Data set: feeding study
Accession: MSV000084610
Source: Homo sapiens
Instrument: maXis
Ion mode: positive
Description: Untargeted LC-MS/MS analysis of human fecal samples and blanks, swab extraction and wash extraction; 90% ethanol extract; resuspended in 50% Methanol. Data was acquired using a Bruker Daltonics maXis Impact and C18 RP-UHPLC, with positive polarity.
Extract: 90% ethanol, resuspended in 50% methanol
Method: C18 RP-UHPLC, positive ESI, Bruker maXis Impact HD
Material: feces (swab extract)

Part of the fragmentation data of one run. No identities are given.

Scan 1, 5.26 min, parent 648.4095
73.031: 83
80.057: 144
87.047: 132
89.063: 631
102.071: 256
124.084: 338
133.090: 999
144.081: 230
146.098: 193
155.104: 94
166.094: 109
177.117: 475
180.107: 113
221.145: 119

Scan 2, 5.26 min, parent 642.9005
73.031: 150
80.057: 144
87.047: 173
89.063: 680
102.071: 341
124.084: 300
133.090: 999
144.081: 102
146.098: 154
155.103: 113
177.117: 379
180.108: 118
221.144: 81
500.235: 101

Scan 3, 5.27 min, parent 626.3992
89.063: 201
102.070: 88
124.084: 100
133.090: 241
146.098: 62
177.118: 134
180.106: 104
192.106: 78
313.116: 134
331.128: 65
334.223: 102
541.020: 88
623.047: 999
624.048: 279

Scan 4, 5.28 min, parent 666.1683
73.031: 120
80.057: 127
87.047: 117
89.062: 635
102.070: 304
124.084: 340
133.089: 999
144.080: 96
146.098: 147
155.103: 113
166.094: 69
168.111: 69
177.117: 419
221.144: 106

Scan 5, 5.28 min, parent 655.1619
73.031: 155
80.057: 100
87.046: 145
89.063: 643
102.070: 413
124.084: 383
131.074: 82
133.089: 999
146.097: 198
155.103: 115
166.095: 84
168.110: 80
177.116: 490
221.144: 82

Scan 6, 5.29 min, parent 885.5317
133.090: 129
177.116: 77
180.106: 102
343.175: 145
456.259: 67
468.261: 400
469.263: 101
581.346: 65
593.349: 430
594.350: 196
760.445: 211
761.451: 114
883.514: 100
885.531: 999

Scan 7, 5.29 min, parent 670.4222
73.031: 118
80.057: 100
87.047: 136
89.062: 601
102.070: 295
117.094: 82
124.084: 317
133.089: 999
144.081: 159
146.097: 157
155.103: 98
177.117: 547
188.107: 95
221.144: 191

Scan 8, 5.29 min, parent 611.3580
108.084: 48
126.095: 40
150.095: 333
166.090: 63
168.106: 999
169.109: 113
180.107: 169
233.171: 59
275.182: 377
276.186: 68
293.194: 771
294.197: 131
319.171: 38
611.359: 44

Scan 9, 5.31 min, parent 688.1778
73.030: 140
80.056: 135
87.046: 157
89.062: 697
102.070: 337
124.083: 372
131.073: 75
133.088: 999
134.092: 72
144.079: 80
146.096: 194
155.102: 117
177.116: 435
221.143: 121

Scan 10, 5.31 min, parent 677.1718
73.030: 144
80.056: 107
87.046: 170
89.062: 693
102.070: 362
124.083: 425
131.072: 99
133.089: 999
146.096: 184
155.102: 155
168.109: 80
175.099: 68
177.116: 507
221.143: 91

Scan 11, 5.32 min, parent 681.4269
73.031: 121
80.057: 86
87.046: 138
89.062: 673
102.070: 326
124.083: 379
133.088: 999
144.081: 122
146.096: 175
155.102: 158
168.109: 80
177.115: 572
178.118: 93
221.142: 142

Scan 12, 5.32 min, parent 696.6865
73.030: 117
80.057: 145
87.046: 171
89.062: 687
102.070: 353
124.083: 399
131.073: 79
133.089: 999
144.080: 117
146.096: 170
155.102: 153
166.093: 67
177.115: 492
221.142: 134
